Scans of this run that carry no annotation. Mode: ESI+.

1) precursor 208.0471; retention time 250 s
91.024 24, 103.026 17, 104.022 74, 105.043 18, 106.037 20, 115.028 25, 117.032 51, 118.038 57, 128.036 107, 129.043 20, 130.040 731, 131.045 92, 132.056 19, 133.027 27, 143.059 37, 144.057 368, 145.064 410, 146.068 48, 155.040 27, 160.052 13, 160.090 84, 163.992 13, 169.056 20, 173.063 156, 174.067 41, 188.087 999, 189.090 216, 190.093 14

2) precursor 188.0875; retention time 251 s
82.034 16, 84.050 22, 86.065 18, 91.025 80, 93.040 18, 94.036 17, 103.025 45, 104.022 90, 105.028 28, 115.027 25, 117.030 93, 118.038 32, 119.059 16, 127.027 19, 128.037 157, 129.046 33, 130.040 999, 131.045 89, 133.028 33, 134.032 17, 143.053 41, 144.057 639, 145.064 295, 146.068 32, 155.037 40, 160.090 34, 173.064 79, 188.086 153

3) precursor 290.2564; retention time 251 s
88.045 168, 118.061 69, 122.056 39, 170.075 10, 198.073 99, 199.076 11, 228.215 18, 242.232 999, 243.235 128, 244.237 17, 272.244 50, 288.279 13, 290.256 418

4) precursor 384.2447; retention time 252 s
85.071 16, 86.031 17, 86.066 26, 108.055 17, 111.051 17, 116.080 131, 124.050 18, 129.077 17, 139.054 27, 141.078 56, 157.075 525, 158.078 39, 168.156 37, 169.075 32, 183.085 36, 187.088 18, 201.092 37, 210.168 57, 213.130 22, 225.143 390, 226.145 61, 228.179 999, 229.183 97, 236.148 24, 254.160 286, 255.162 33, 272.172 456, 273.175 54

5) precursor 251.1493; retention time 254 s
91.024 18, 93.041 17, 105.042 17, 109.074 22, 119.058 24, 121.038 16, 121.074 21, 135.056 999, 136.060 89, 137.066 30, 138.044 24, 139.053 24, 145.076 20, 147.057 28, 147.094 18, 149.071 21, 151.053 29, 161.076 17, 175.094 18, 179.050 34, 181.065 267, 182.070 16, 191.128 17, 207.156 20, 209.135 114, 210.138 20, 223.151 37, 251.149 70

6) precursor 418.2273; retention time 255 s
84.050 47, 88.010 61, 91.025 59, 109.074 31, 120.054 117, 130.026 95, 141.079 72, 146.036 32, 155.059 75, 157.075 528, 158.081 65, 163.066 37, 175.064 150, 189.081 45, 191.062 999, 192.066 100, 203.065 53, 221.076 53, 225.142 376, 226.146 49, 233.143 33, 243.077 32, 251.150 66, 259.130 761, 260.132 109, 356.175 43, 416.293 46, 418.226 40

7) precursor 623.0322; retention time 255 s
289.928 39, 329.951 43, 331.943 87, 351.953 48, 353.945 49, 391.966 38, 393.961 141, 413.972 109, 415.965 77, 455.983 145, 457.979 55, 475.989 205, 477.986 295, 540.003 839, 541.008 104, 558.013 261, 623.032 999

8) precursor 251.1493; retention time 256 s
79.023 18, 91.026 37, 93.039 20, 95.058 34, 105.042 21, 107.058 49, 109.036 24, 119.059 59, 121.039 27, 121.076 28, 122.048 17, 123.056 20, 133.076 30, 135.056 999, 136.060 80, 137.071 22, 139.050 25, 149.073 37, 159.096 22, 161.071 22, 181.065 252, 182.069 28, 191.126 22, 207.158 21, 209.136 165, 210.136 18, 223.152 24, 251.151 57

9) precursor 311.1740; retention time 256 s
105.041 36, 107.020 31, 109.074 41, 111.017 131, 125.036 36, 135.055 33, 149.072 68, 151.051 30, 153.033 248, 161.075 83, 163.090 57, 167.040 44, 179.050 35, 181.029 46, 181.102 69, 185.050 170, 186.057 31, 191.088 150, 209.099 999, 210.101 97, 213.048 30, 228.048 40, 228.085 34, 237.096 168, 238.101 35, 248.102 32, 266.114 121, 267.121 33

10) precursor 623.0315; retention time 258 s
289.933 40, 331.941 77, 333.940 38, 351.951 78, 393.963 151, 413.970 99, 415.966 109, 455.982 181, 457.980 58, 475.989 181, 477.987 280, 540.005 741, 541.003 105, 558.015 233, 623.032 999

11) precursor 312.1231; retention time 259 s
95.057 22, 105.042 30, 110.046 23, 140.024 57, 167.039 786, 168.041 60, 181.058 33, 184.057 32, 185.051 999, 186.055 77, 194.055 38, 195.036 93, 195.075 20, 198.069 20, 207.028 27, 208.076 22, 209.101 20, 213.048 254, 214.052 57, 243.169 31, 248.104 235, 252.218 30, 255.174 21, 266.115 686, 267.119 74, 295.045 37, 298.035 37, 301.016 23

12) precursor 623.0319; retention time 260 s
269.924 41, 289.931 52, 290.914 40, 307.142 66, 331.944 73, 351.951 89, 373.958 40, 393.964 132, 395.960 46, 413.969 134, 415.966 121, 455.984 167, 457.977 54, 475.990 191, 476.175 38, 477.985 295, 540.004 768, 541.006 67, 558.014 266, 621.418 286, 623.031 999

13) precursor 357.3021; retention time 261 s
81.004 49, 81.040 94, 84.051 999, 85.034 63, 86.031 107, 86.066 57, 95.056 81, 105.041 51, 109.073 75, 114.031 79, 129.078 493, 130.062 771, 131.064 96, 137.106 55, 145.025 91, 147.089 516, 154.061 53, 154.986 51, 175.128 74, 181.086 61, 185.073 59, 198.075 97, 211.032 77, 248.928 49, 249.068 113, 313.083 50, 355.291 52, 357.300 218

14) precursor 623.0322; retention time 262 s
323.136 44, 329.947 30, 331.942 64, 351.952 50, 393.964 126, 413.970 49, 415.967 78, 455.981 96, 457.979 37, 475.989 109, 477.984 197, 540.003 592, 541.002 70, 558.014 186, 621.418 999, 623.031 785

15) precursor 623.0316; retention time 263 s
289.930 35, 331.942 67, 351.952 65, 353.946 36, 393.962 168, 395.958 36, 413.970 82, 415.967 76, 455.983 126, 457.980 42, 475.990 155, 477.984 205, 478.986 37, 540.003 652, 541.003 98, 558.013 220, 621.419 816, 623.031 999

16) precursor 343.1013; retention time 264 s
198.074 95, 207.075 69, 214.050 579, 215.055 64, 222.099 127, 241.025 132, 249.089 200, 250.094 824, 251.098 178, 255.045 69, 265.081 96, 267.043 118, 270.034 56, 277.084 734, 278.087 119, 279.096 60, 281.060 90, 282.070 518, 283.075 161, 293.063 168, 295.042 313, 297.093 615, 298.095 80, 309.058 70, 310.066 613, 311.067 128, 325.090 999, 326.094 220

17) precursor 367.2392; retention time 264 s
93.042 66, 95.058 75, 97.035 65, 98.947 65, 107.057 103, 109.037 90, 111.053 63, 123.054 370, 135.058 175, 135.093 81, 145.079 81, 159.096 70, 165.105 73, 177.106 364, 179.122 999, 180.125 80, 203.043 63, 219.120 108, 231.160 103, 233.177 86, 247.191 152, 249.080 67, 257.175 66, 275.187 685, 276.189 134, 293.199 122, 365.096 579, 367.238 255

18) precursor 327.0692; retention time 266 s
111.958 32, 128.036 13, 129.971 28, 143.061 14, 154.042 12, 155.051 30, 156.022 17, 170.076 107, 171.079 12, 198.073 999, 199.076 130, 202.049 17, 296.056 12

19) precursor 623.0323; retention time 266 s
289.931 54, 331.945 69, 351.951 72, 353.944 37, 373.959 42, 393.964 147, 413.970 95, 415.965 90, 455.984 126, 457.975 66, 475.989 136, 477.987 271, 540.003 749, 541.005 82, 558.013 244, 621.420 54, 623.032 999

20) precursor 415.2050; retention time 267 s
91.025 32, 104.034 10, 105.043 11, 107.058 103, 108.062 13, 111.016 14, 117.043 15, 119.059 999, 120.063 93, 133.039 30, 135.056 175, 136.060 18, 189.047 11

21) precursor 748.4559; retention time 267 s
84.050 68, 129.077 579, 130.081 28, 133.008 44, 141.079 38, 150.036 49, 169.077 43, 179.017 72, 186.104 911, 187.106 84, 256.249 133, 257.253 28, 259.115 29, 276.142 214, 298.129 42, 308.245 54, 333.167 606, 334.169 99, 363.160 30, 388.281 47, 416.277 32, 437.188 533, 438.190 135, 510.218 37, 601.403 30, 622.416 28, 730.439 62, 748.455 999

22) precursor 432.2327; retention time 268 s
69.001 12, 83.019 14, 84.998 21, 91.025 31, 99.016 12, 105.042 14, 107.058 233, 108.061 20, 111.017 41, 117.044 12, 119.059 999, 120.063 102, 129.029 62, 133.040 32, 135.056 689, 136.059 69, 144.002 10, 147.042 36, 166.018 21, 175.022 15, 233.059 14, 281.125 23

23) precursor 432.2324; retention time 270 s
69.000 15, 81.039 12, 83.019 12, 84.014 10, 84.998 19, 88.010 19, 91.025 40, 99.018 10, 105.043 16, 107.058 245, 108.061 23, 111.017 45, 119.059 999, 120.063 113, 129.030 47, 130.026 68, 133.040 28, 135.056 605, 136.059 55, 147.042 25, 162.002 35, 270.100 11, 281.125 20

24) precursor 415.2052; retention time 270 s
91.025 35, 103.026 12, 104.034 11, 107.058 109, 108.062 12, 111.016 13, 117.044 13, 119.060 999, 120.063 104, 129.029 15, 130.025 12, 133.040 19, 135.056 140, 136.057 12

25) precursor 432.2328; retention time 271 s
84.998 65, 91.023 70, 105.041 99, 107.058 200, 111.090 49, 119.059 999, 120.063 123, 121.072 55, 127.015 55, 129.032 67, 133.079 81, 135.056 758, 136.057 71, 147.044 49, 159.089 58, 162.003 61, 167.061 50, 194.091 49, 195.103 57, 205.098 49, 243.156 51, 252.093 74, 254.038 60, 263.047 76, 272.052 145, 286.130 52, 304.043 55, 365.100 70

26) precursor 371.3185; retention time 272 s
71.053 14, 84.051 862, 85.053 33, 85.072 15, 95.057 84, 96.999 15, 98.034 13, 101.079 13, 102.064 15, 109.074 31, 112.049 32, 123.060 13, 123.092 16, 126.029 13, 127.013 13, 129.077 624, 130.061 999, 131.063 47, 144.043 29, 147.090 393, 148.093 30, 228.215 46, 242.235 18, 308.283 26, 335.293 18, 353.306 20, 354.291 18, 371.318 337

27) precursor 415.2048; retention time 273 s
91.025 40, 104.033 10, 105.041 14, 107.058 133, 108.060 14, 111.017 15, 115.029 13, 119.059 999, 120.062 99, 129.029 19, 133.041 38, 135.056 127, 136.060 14, 289.161 11, 412.263 13

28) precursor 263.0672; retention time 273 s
140.025 115, 167.039 999, 168.043 110, 185.051 648, 186.054 70, 195.036 20, 213.048 34, 263.067 25

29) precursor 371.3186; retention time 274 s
79.023 52, 84.050 768, 85.054 97, 96.018 80, 96.999 68, 101.081 47, 107.058 62, 121.074 68, 123.090 77, 125.036 49, 129.077 566, 130.061 999, 131.068 57, 147.089 458, 163.055 57, 179.120 62, 228.217 154, 238.077 58, 335.295 90, 371.316 278

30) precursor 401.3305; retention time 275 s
70.033 280, 95.057 32, 97.047 44, 97.072 32, 109.074 23, 112.060 85, 113.044 50, 115.060 999, 116.044 483, 121.076 26, 130.072 44, 133.072 91, 141.042 73, 158.069 356, 159.056 32, 175.099 224, 296.282 24, 339.289 35, 340.275 181, 341.279 32, 347.296 43, 365.306 94, 366.292 72, 382.297 104, 383.317 58, 384.304 76, 399.325 645, 401.330 71

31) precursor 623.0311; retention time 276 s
289.928 41, 291.923 36, 331.948 66, 351.952 65, 393.962 91, 413.968 100, 415.966 99, 455.985 150, 457.979 51, 475.988 155, 477.986 248, 478.986 37, 540.003 735, 541.009 84, 558.013 244, 620.401 47, 623.032 999

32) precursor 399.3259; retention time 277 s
70.033 226, 83.055 32, 85.073 39, 95.059 37, 97.046 39, 97.071 33, 112.060 80, 113.044 57, 114.075 34, 115.060 649, 116.044 564, 117.047 35, 130.073 59, 133.071 39, 141.043 46, 158.070 600, 159.074 55, 175.098 494, 242.231 43, 296.283 51, 339.290 68, 340.275 274, 341.279 42, 366.295 43, 382.298 172, 383.311 83, 384.303 86, 399.326 999

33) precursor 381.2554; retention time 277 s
81.040 82, 93.041 71, 95.057 82, 109.036 84, 123.055 400, 129.078 71, 133.076 112, 135.056 200, 147.095 66, 149.109 67, 159.096 113, 177.108 90, 191.124 395, 192.128 68, 193.139 851, 194.143 117, 205.138 70, 207.120 77, 219.122 149, 219.155 78, 245.174 71, 247.155 65, 261.206 247, 262.210 76, 289.203 999, 290.204 119, 307.215 182, 381.253 468

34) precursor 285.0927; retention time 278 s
87.992 21, 128.037 12, 143.062 22, 154.043 13, 155.050 23, 156.022 11, 170.075 103, 171.079 13, 198.073 999, 199.076 109

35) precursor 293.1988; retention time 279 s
81.039 44, 93.041 36, 95.057 49, 107.058 43, 109.038 102, 111.053 56, 119.059 39, 123.055 999, 124.059 83, 135.056 186, 136.061 37, 137.071 73, 145.078 37, 149.074 54, 149.110 39, 159.095 69, 163.091 41, 175.092 37, 177.107 55, 179.122 276, 191.125 36, 213.031 41, 219.120 66, 237.132 478, 238.137 50, 251.150 30, 275.187 51, 293.198 294

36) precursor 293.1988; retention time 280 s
81.039 24, 93.040 10, 95.057 14, 107.058 12, 109.038 101, 119.060 11, 121.076 11, 122.046 14, 123.055 205, 124.058 16, 131.061 12, 135.056 76, 137.073 11, 145.078 11, 149.073 13, 149.109 14, 159.094 17, 165.105 10, 167.122 19, 177.106 12, 179.123 999, 180.126 88, 181.130 14, 193.138 20, 237.133 24, 275.189 12, 293.199 124

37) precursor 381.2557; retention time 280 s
81.041 38, 101.033 38, 107.058 40, 109.036 45, 121.074 29, 123.054 112, 123.091 32, 127.049 26, 135.056 45, 151.084 33, 157.078 48, 159.094 36, 177.105 48, 180.127 27, 193.140 999, 194.141 92, 195.149 30, 205.103 28, 207.126 27, 219.120 42, 219.158 41, 245.176 32, 261.205 220, 262.207 45, 268.252 45, 289.203 278, 290.204 33, 381.254 187

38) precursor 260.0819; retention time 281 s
138.995 86, 144.032 321, 154.020 69, 157.042 109, 158.049 124, 171.045 707, 172.051 71, 181.033 50, 183.047 92, 184.054 50, 185.062 607, 186.069 58, 187.077 444, 195.046 42, 197.052 194, 198.058 45, 204.027 142, 211.067 65, 212.075 611, 213.082 82, 217.063 42, 219.051 51, 230.035 49, 230.088 157, 244.047 181, 245.056 198, 246.063 52, 260.082 999

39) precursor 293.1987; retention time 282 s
81.040 65, 93.041 32, 95.057 28, 105.041 28, 107.022 39, 109.037 139, 121.075 25, 122.048 21, 123.055 247, 124.058 40, 135.056 114, 135.091 21, 136.062 33, 149.072 21, 149.110 24, 159.094 22, 167.121 31, 169.054 23, 177.109 25, 179.123 999, 180.126 92, 181.134 21, 193.143 24, 197.051 26, 215.063 21, 233.173 24, 237.131 43, 293.196 145

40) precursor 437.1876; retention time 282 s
84.015 39, 88.010 54, 102.956 10, 107.058 23, 119.986 11, 120.054 9, 121.073 13, 129.045 9, 130.025 153, 133.040 21, 135.056 11, 138.000 24, 161.110 11, 162.000 53, 183.107 9, 185.040 11, 203.158 10, 241.091 9, 249.030 9, 275.078 20, 287.114 9, 288.110 10, 303.111 66, 304.110 13, 340.090 9, 393.197 9, 435.166 11, 437.187 999

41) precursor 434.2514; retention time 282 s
84.014 54, 88.010 126, 105.040 54, 107.059 53, 112.014 38, 113.031 54, 119.061 57, 120.970 49, 130.025 368, 131.029 34, 133.040 999, 134.003 30, 134.042 65, 135.055 30, 137.995 25, 140.046 23, 151.053 28, 161.999 79, 182.013 29, 185.080 26, 263.110 24, 281.123 32, 303.105 42, 312.242 40, 335.144 26, 392.683 23, 405.158 47, 423.162 30

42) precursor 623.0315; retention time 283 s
289.934 40, 291.929 35, 331.942 77, 351.949 55, 352.937 34, 353.946 38, 393.962 161, 395.954 34, 413.968 93, 415.968 126, 455.984 138, 457.975 42, 475.990 161, 477.985 266, 540.005 711, 541.004 57, 558.016 231, 623.031 999

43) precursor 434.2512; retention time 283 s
73.975 34, 84.014 143, 88.009 426, 91.986 39, 102.030 15, 107.056 18, 112.012 82, 115.990 39, 119.985 112, 120.969 117, 130.025 999, 131.029 35, 133.040 46, 134.002 17, 135.055 36, 137.998 184, 139.002 21, 139.993 17, 162.000 361, 163.003 36, 163.997 19, 180.012 20, 219.197 19, 227.165 74, 272.054 21, 351.123 17, 405.154 28, 423.160 28

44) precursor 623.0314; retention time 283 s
290.915 42, 331.943 102, 351.949 48, 353.945 40, 393.964 137, 413.972 78, 415.966 104, 455.981 131, 457.978 37, 475.989 162, 477.986 254, 540.004 794, 541.004 95, 558.014 273, 623.031 999

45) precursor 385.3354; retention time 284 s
81.041 23, 83.054 12, 84.051 818, 85.054 53, 95.057 40, 97.074 16, 101.079 25, 109.075 32, 112.051 16, 126.030 25, 129.078 688, 130.061 999, 131.065 53, 144.042 30, 147.090 501, 148.093 31, 165.142 10, 242.233 45, 256.249 27, 349.312 25, 368.308 49, 385.335 432

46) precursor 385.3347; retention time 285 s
67.020 17, 71.052 23, 83.056 22, 84.051 924, 85.055 26, 85.070 32, 95.057 58, 96.018 17, 97.000 42, 98.031 32, 101.079 29, 102.065 15, 109.072 53, 112.048 20, 126.030 66, 129.077 526, 130.061 999, 131.064 76, 144.042 111, 147.090 397, 148.094 28, 162.053 17, 242.233 75, 243.231 24, 256.246 26, 322.301 21, 368.309 33, 385.334 299

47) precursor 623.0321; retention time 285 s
289.933 68, 291.929 44, 331.945 98, 351.952 55, 353.945 47, 373.959 55, 393.962 176, 413.971 144, 415.967 122, 455.983 167, 457.982 63, 475.989 208, 477.985 392, 540.004 828, 541.006 103, 558.017 314, 559.019 42, 623.032 999

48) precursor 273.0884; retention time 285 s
95.057 25, 117.047 23, 121.075 34, 123.056 22, 131.060 25, 140.029 57, 167.039 999, 168.040 71, 175.094 24, 184.981 25, 185.051 762, 186.054 77, 187.200 23, 192.048 38, 201.102 22, 204.102 27, 225.060 25, 254.235 27, 271.074 79, 271.303 60, 273.088 124

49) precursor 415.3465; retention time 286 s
70.033 198, 97.047 33, 97.072 19, 98.032 24, 112.052 17, 113.044 37, 114.028 24, 115.060 999, 116.044 383, 117.048 18, 119.059 16, 133.073 91, 141.042 75, 158.063 63, 159.055 30, 175.098 33, 333.317 18, 354.292 21, 361.313 46, 379.324 94, 380.310 91, 381.312 21, 396.315 18, 397.334 73, 398.320 88, 399.324 20, 413.342 117, 415.346 77

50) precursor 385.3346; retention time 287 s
84.051 999, 85.034 23, 85.054 51, 95.057 76, 96.016 26, 97.001 53, 98.033 35, 101.081 23, 112.048 35, 126.029 121, 129.077 554, 130.061 898, 131.065 32, 138.107 20, 144.042 241, 145.046 17, 147.090 426, 148.094 35, 162.054 23, 242.232 230, 243.235 54, 256.248 17, 349.312 27, 350.310 19, 367.320 19, 368.306 46, 383.273 17, 385.334 363

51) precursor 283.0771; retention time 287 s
85.975 12, 105.042 11, 111.956 14, 123.093 11, 128.037 10, 129.969 18, 130.040 18, 133.041 12, 133.076 27, 135.056 18, 137.070 10, 141.067 16, 143.062 43, 154.042 36, 155.054 24, 156.022 21, 156.058 12, 168.059 22, 170.076 127, 171.076 20, 198.072 999, 199.076 104, 200.081 10, 265.062 11

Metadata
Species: Amycolatopsis sp. AA4
Mass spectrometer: impact HD
This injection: medium: ISP2 agar; strain: AA4; extract: 50% methanol in water; method: C18 reversed phase, positive ESI, Q-TOF (impact HD); time: 4 days; genome: CP024894
Project: Amycolatopsis sp AA4 - small dataset
